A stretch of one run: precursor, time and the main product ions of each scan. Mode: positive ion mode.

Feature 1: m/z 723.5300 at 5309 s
<mzs>197.1574 265.1777 269.7382 299.1216 300.1641 359.3456 364.2689 365.2641 386.2311 406.2971 422.4567 471.2896 486.7111 542.4680 543.4910 569.6826 571.0699 577.6788 597.1958 599.5900 600.6139 607.3327 622.3610 625.6385 629.7689 636.4434 646.4630 652.5221 660.3222 663.3859 664.5541 665.8549 680.8079 705.8563 706.6435 707.6597</mzs>
<intensities>2 2 7 2 4 4 13 4 7 4 2 2 4 2 4 2 6 7 6 100 9 2 3 14 2 3 3 4 2 6 15 2 5 18 20 4</intensities>

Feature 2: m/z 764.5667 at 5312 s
<mzs>184.0583 186.0325 289.2812 378.2287 380.3095 381.3732 387.3592 401.2568 412.2455 437.3481 457.1688 478.3491 493.5363 494.5041 497.3004 498.5039 509.5903 519.5101 521.5425 534.5825 543.3660 577.6209 578.6479 579.7275 609.6063 623.6118 633.7980 635.7230 647.0096 663.7107 677.1594 705.5975 721.5206 722.7450 746.9722 749.3291</mzs>
<intensities>43 10 5 20 8 4 8 4 5 3 4 8 16 7 3 6 6 5 21 3 5 6 3 8 4 100 7 7 5 5 5 7 4 3 16 3</intensities>

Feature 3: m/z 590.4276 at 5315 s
<mzs>247.1977 253.2113 255.1199 282.1012 291.3230 296.2109 302.0016 308.3181 328.2490 340.3584 376.3355 423.4008 447.2304 449.3419 453.2239 470.1692 473.3001 478.5594 485.5797 503.2864 505.4064 518.1653 520.3801 523.5945 529.8192 530.4752 531.7604 545.3143 549.0770 555.5490 570.1636 572.0529 573.5149 574.3402 577.1960 581.8827</mzs>
<intensities>3 2 3 2 2 1 2 2 1 4 1 3 2 3 4 2 2 1 5 3 3 5 2 5 8 3 4 3 3 2 3 4 100 2 8 3</intensities>

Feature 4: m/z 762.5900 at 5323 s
<mzs>184.0019 184.9956 186.1964 213.0912 270.3100 378.2709 385.4564 411.2883 465.2932 466.4226 467.3429 475.2498 496.2786 498.4205 505.5358 546.3788 563.5443 577.5543 592.6903 596.5358 605.7691 613.5312 621.7038 622.5256 665.7571 675.3842 719.5102 720.7171 727.3233 732.6993 744.2492 745.8146</mzs>
<intensities>100 23 3 2 1 3 1 2 2 1 1 2 1 2 2 2 1 32 3 1 1 1 6 1 1 1 4 2 2 2 2 2</intensities>

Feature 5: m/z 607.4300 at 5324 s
<mzs>132.0484 136.0854 147.0875 165.1198 173.1334 247.1932 249.2933 265.2819 266.2431 267.2648 268.2466 269.3216 294.3038 295.2633 301.6686 317.1974 322.2496 323.3891 325.3159 341.2512 342.6812 387.3948 399.4802 481.3320 495.3847 505.9429 508.3951 532.4131 545.5060 551.3550 563.5241 589.4241 598.4476 599.0518</mzs>
<intensities>2 2 1 1 1 6 3 15 16 10 5 2 2 1 2 1 4 2 3 2 1 1 1 3 3 1 1 2 1 100 2 8 10 6</intensities>

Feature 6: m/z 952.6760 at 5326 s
<mzs>339.3866 387.2788 467.2820 470.5314 577.5940 587.4261 603.6483 604.7970 605.6479 607.9397 618.6725 621.6654 624.5990 631.6873 633.6842 642.6727 648.8242 651.8011 653.6266 672.8530 683.8269 692.8663 693.7397 697.3341 782.7532 821.7982 827.9176 863.2714 867.7441 876.8573 907.3174 916.6003 917.5633 935.8696 943.6091 944.9346</mzs>
<intensities>7 3 9 11 3 4 12 17 35 8 3 21 9 4 8 8 13 7 10 8 5 9 4 9 11 3 10 5 15 9 6 6 8 100 16 14</intensities>

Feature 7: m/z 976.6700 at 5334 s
<mzs>236.2247 303.2944 348.1723 367.4451 386.3279 561.2460 591.4565 625.4962 627.7153 629.6675 631.4572 632.6741 643.4539 705.7798 730.0453 738.6435 773.1399 786.7792 840.5524 845.6221 859.8201 876.8748 916.6024 935.6683 958.0536 958.8654</mzs>
<intensities>11 11 10 11 16 5 15 6 27 15 54 9 19 11 23 17 10 16 100 31 54 21 17 11 5 10</intensities>

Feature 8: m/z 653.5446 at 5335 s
<mzs>149.1034 157.0340 173.1300 175.2140 183.0709 185.1790 187.1670 191.0947 195.2299 197.1664 199.1581 213.2229 215.2544 227.2026 255.1467 259.1141 266.1328 269.2534 284.3226 299.1724 313.2979 342.3162 367.4438 368.3242 369.3194 370.3875 410.7757 437.7711 439.3687 539.3563 593.5068 607.6511 635.6885 636.4309 638.6870 645.5459</mzs>
<intensities>16 15 21 10 15 26 25 9 9 9 14 12 12 9 9 14 12 16 11 13 25 14 44 12 78 10 15 26 10 10 10 17 100 33 11 15</intensities>

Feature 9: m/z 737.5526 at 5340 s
<mzs>184.1873 186.1738 263.2712 267.1497 319.2903 337.4072 385.3600 475.7167 484.1974 501.8881 509.5240 519.3179 520.7734 569.3228 591.6179 601.3968 604.8622 608.4920 611.4709 613.5983 619.4281 623.1937 625.2564 639.5388 649.4752 663.4755 664.7076 674.8154 678.3460 681.6702 690.6729 693.4694 702.9029 705.1141 719.4379 720.2957</mzs>
<intensities>12 8 100 4 4 4 10 4 4 9 6 12 7 6 18 10 6 5 10 29 13 8 11 9 5 18 7 5 9 5 5 7 13 7 14 9</intensities>

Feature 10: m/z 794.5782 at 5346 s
<mzs>184.0112 184.9125 199.0089 406.4661 438.2238 455.3987 457.2441 459.2791 463.7432 464.4215 466.3223 495.5253 509.5312 521.5616 522.8264 523.5254 535.4911 537.5480 549.5894 550.6453 551.6572 577.5573 611.6601 614.7742 639.6831 641.5391 651.6936 653.5764 654.4916 679.6773 700.9338 734.6875 735.6288 736.6282 776.6208 777.7029</mzs>
<intensities>58 4 6 14 3 8 10 7 5 7 5 18 15 55 14 96 30 14 41 3 10 5 3 4 3 3 6 100 4 3 4 4 37 6 9 12</intensities>

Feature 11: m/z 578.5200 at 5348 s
<mzs>121.1124 124.1612 135.0858 137.1095 149.0679 165.1500 167.1344 179.1433 221.2187 240.1915 247.2550 255.2849 265.2749 266.1675 267.2876 268.2275 304.3658 313.2821 314.2853 321.3797 322.3229 327.1825 420.4589 453.5458 473.5252 483.5476 493.3924 502.4106 504.4843 515.3948 535.3659 560.4518 561.4842 563.1821 566.7827 570.0488</mzs>
<intensities>8 9 9 11 12 16 9 9 10 17 13 19 58 100 12 8 8 10 9 8 20 11 14 19 14 8 8 8 13 8 9 32 10 8 8 8</intensities>

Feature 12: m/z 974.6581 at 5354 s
<mzs>302.9725 341.1476 348.2723 459.4245 627.8333 632.9222 649.8334 650.6584 655.7319 733.5331 810.5550 812.3022 812.9269 838.7871 843.6063 889.6319 915.5224 924.2144 934.2411 939.7142 957.0288</mzs>
<intensities>12 34 72 50 56 20 21 43 61 17 26 31 39 100 32 90 29 90 46 34 40</intensities>

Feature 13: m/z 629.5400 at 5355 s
<mzs>135.1148 147.1479 159.1647 163.2023 173.1233 175.1394 177.1429 187.1528 189.1938 191.1424 197.1222 201.2396 203.1775 215.2262 229.1265 241.2433 263.2125 267.3254 269.3098 270.2521 271.1751 287.0147 289.2625 327.2195 341.2964 342.2807 343.3443 345.2466 346.2961 361.2320 395.4218 537.4792 555.5132 573.5538 611.4327 612.4643</mzs>
<intensities>3 2 3 2 2 2 1 3 2 2 1 2 2 2 2 2 1 5 1 2 12 2 6 4 100 38 23 28 3 1 4 2 2 4 2 3</intensities>

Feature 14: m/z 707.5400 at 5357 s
<mzs>184.0929 185.0691 186.1072 265.1867 267.2266 273.7685 294.1369 327.2798 357.1006 365.1635 382.3881 458.9460 479.4836 487.4227 519.5170 534.7283 553.3769 579.6986 581.4060 583.7350 591.2455 592.0438 592.6808 595.1296 602.7277 606.6309 616.8522 647.4942 651.0565 665.1481 689.6438 690.6669</mzs>
<intensities>100 12 4 4 3 11 3 4 3 3 3 3 4 3 4 6 4 5 5 2 3 10 11 7 5 6 4 5 2 4 19 4</intensities>

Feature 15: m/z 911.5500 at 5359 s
<mzs>283.0658 284.0012 285.0705 286.9664 509.2560 574.5124 577.6674 627.5948 629.5831 631.6248 645.4487 649.4243 650.6012 651.6617 652.4100 655.7810 669.6040</mzs>
<intensities>31 2 1 2 2 1 2 4 14 1 2 9 8 100 1 2 3</intensities>

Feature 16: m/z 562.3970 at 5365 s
<mzs>149.1373 227.1810 241.2012 248.9958 262.1199 345.2725 351.1970 352.2491 379.2577 395.2510 401.3107 426.1589 426.9237 436.8119 439.2129 449.7339 457.4358 475.6742 478.0710 485.4788 502.2603 544.7544 545.5208 553.1616</mzs>
<intensities>5 6 8 8 10 10 11 5 11 9 6 6 16 7 18 5 13 5 8 15 8 100 33 22</intensities>

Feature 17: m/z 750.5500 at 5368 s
<mzs>172.9990 184.0422 186.0515 266.3289 269.2577 294.2995 359.2474 360.3251 361.3221 364.2542 365.2508 366.2953 387.2969 390.2450 391.1560 392.3418 393.1741 414.2722 497.5319 507.6080 522.4305 541.3726 561.7033 563.4366 604.7720 609.4352 620.3763 626.7156 652.4966 663.4508 700.3856 702.8485 707.8826 732.5411 733.4655 750.5516</mzs>
<intensities>3 4 2 3 4 3 5 1 25 100 4 2 35 67 3 33 1 2 1 2 2 2 2 3 1 4 2 6 5 4 3 2 6 36 6 7</intensities>

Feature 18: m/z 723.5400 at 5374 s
<mzs>175.8036 184.0405 341.3153 359.2892 364.3099 365.4531 386.2312 389.2843 397.2482 415.1065 511.1510 513.5770 529.8911 573.3158 577.6119 583.4750 591.2550 597.2242 599.5400 605.8222 607.6405 608.4692 625.6697 655.1621 663.5822 664.4483 665.3162 675.6632 677.7377 679.6994 681.5376 688.2771 701.6749 705.5905 706.6066 714.6842</mzs>
<intensities>2 4 5 3 25 17 3 4 2 6 5 4 3 3 6 9 5 12 100 3 8 18 17 3 4 27 3 3 5 3 8 2 3 16 15 6</intensities>

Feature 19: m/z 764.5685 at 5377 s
<mzs>184.0423 190.1017 263.1552 271.2429 378.3184 465.3937 471.7170 476.3520 491.2693 493.5051 507.5425 509.1735 521.4626 523.5237 536.6168 539.2756 563.8410 577.5970 579.5567 610.6530 623.5588 627.7660 629.4338 632.9918 635.5763 668.1775 677.6567 700.1480 705.6002 708.7631 716.8020 729.9004 745.7800 746.6588 747.4478 748.1298</mzs>
<intensities>80 9 8 11 8 17 13 11 11 48 7 12 47 10 10 6 11 12 22 9 100 8 16 16 10 17 20 7 91 14 7 15 8 30 25 14</intensities>

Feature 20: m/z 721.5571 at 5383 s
<mzs>184.1009 339.3455 349.2911 423.2672 469.2793 493.4988 514.4240 533.5955 541.5213 577.0076 580.5646 592.4696 595.4332 596.4555 597.6224 598.6135 604.3055 606.4207 623.8123 634.6529 661.5503 662.5411 673.6725 675.9798 676.5808 686.0654 704.4310 706.1000</mzs>
<intensities>41 1 2 4 10 2 2 2 3 3 7 6 100 5 18 5 5 83 2 2 21 2 6 9 2 4 34 2</intensities>

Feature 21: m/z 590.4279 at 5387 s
<mzs>152.1959 177.0024 235.1418 237.0925 247.2628 249.1458 250.2537 251.2350 254.2866 266.2739 279.3045 290.3295 295.1130 301.3101 308.1877 369.3007 379.3964 447.3477 449.4343 450.5046 452.0938 454.2374 475.4178 477.9120 489.4382 503.1861 506.0047 509.5233 517.3443 530.2778 534.4354 547.5251 548.6199 554.6226 572.5800 573.4550</mzs>
<intensities>2 2 4 1 5 2 2 2 2 3 3 3 2 3 2 2 2 2 5 2 2 5 2 2 7 3 4 2 3 3 2 7 2 5 12 100</intensities>

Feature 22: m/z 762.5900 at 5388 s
<mzs>184.0226 184.9998 186.0523 267.2863 289.1940 376.3071 378.2864 385.3841 475.4210 476.4794 479.4694 493.5029 498.5003 504.5303 507.5202 519.6127 523.4258 534.6097 563.5043 575.5259 576.5278 577.6730 621.5550 650.8367 672.5284 690.7975 695.0797 719.4221 720.7009 731.2432 744.6298 745.8862</mzs>
<intensities>100 24 7 1 2 1 2 3 1 1 3 1 1 1 1 3 1 2 5 1 1 42 2 1 2 1 1 4 1 1 4 1</intensities>

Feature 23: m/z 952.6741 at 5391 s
<mzs>295.2016 303.9386 339.3830 385.4243 547.1009 549.3815 583.6143 603.8978 605.6012 607.6216 612.3561 624.7828 631.7942 632.6900 652.5231 653.7304 669.7750 673.6710 692.6336 695.9119 709.8655 785.8554 812.0752 816.5640 821.5992 823.6002 835.5394 849.7297 852.3061 867.7911 870.9688 893.4701 906.7786 935.1641 935.9229</mzs>
<intensities>10 3 6 12 6 12 7 6 27 15 12 7 13 6 4 19 12 4 9 9 11 8 4 9 40 4 10 3 5 32 12 3 5 7 100</intensities>

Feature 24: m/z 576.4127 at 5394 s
<mzs>120.1025 135.0908 149.1262 179.1167 180.1836 202.1956 209.1346 237.1902 253.2249 264.2668 266.2537 302.1725 303.3517 311.2880 312.2697 322.3562 324.1611 339.3121 340.2781 395.2237 418.3935 475.3988 480.4153 484.4517 489.5800 490.3215 503.1411 515.7658 516.7875 520.4642 533.6906 541.2689 548.5973 558.4622 559.4772 562.4423</mzs>
<intensities>16 26 17 22 15 15 20 48 18 18 60 13 22 26 17 17 13 37 26 30 17 100 32 15 16 31 31 51 38 16 24 23 21 96 95 29</intensities>

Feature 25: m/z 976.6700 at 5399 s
<mzs>379.1968 572.2627 617.1619 629.7845 633.8538 644.2654 648.4572 657.6651 663.6243 678.4221 712.7656 716.4397 717.6558 814.4336 823.6340 838.8801 844.5856 845.6851 859.5797 872.6691 894.7032 948.6265 958.8014 959.8299</mzs>
<intensities>34 29 13 85 17 22 19 19 36 28 23 12 9 21 30 36 30 46 12 32 9 12 20 100</intensities>

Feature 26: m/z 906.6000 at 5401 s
<mzs>266.9492 283.0157 286.9908 367.7419 400.3952 545.4841 577.6209 578.3760 602.5998 605.6791 606.6572 607.7061 614.5577 622.2324 624.6812 628.6650 632.4180 633.8026 635.9143 646.6652 649.7178 689.6035 747.6653 761.7977 770.3971 775.5237 782.6852 789.8577 810.8087 819.5818 821.6478 847.7181 871.8494 877.5981 888.4382 889.9255</mzs>
<intensities>6 7 18 7 7 5 11 6 3 100 16 49 9 5 8 5 9 21 10 34 5 5 18 18 15 4 5 24 5 28 94 13 7 4 6 14</intensities>

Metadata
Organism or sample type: Homo sapiens
Instrument: LTQ Orbitrap Velos
Preparation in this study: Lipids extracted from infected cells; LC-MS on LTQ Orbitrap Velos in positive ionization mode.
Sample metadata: strain: 2B4; method: lipidomics, positive ionization, LTQ Orbitrap Velos; dose: MOI 5; treatment: mock infection; time: 24 h post-infection; material: cells
Project: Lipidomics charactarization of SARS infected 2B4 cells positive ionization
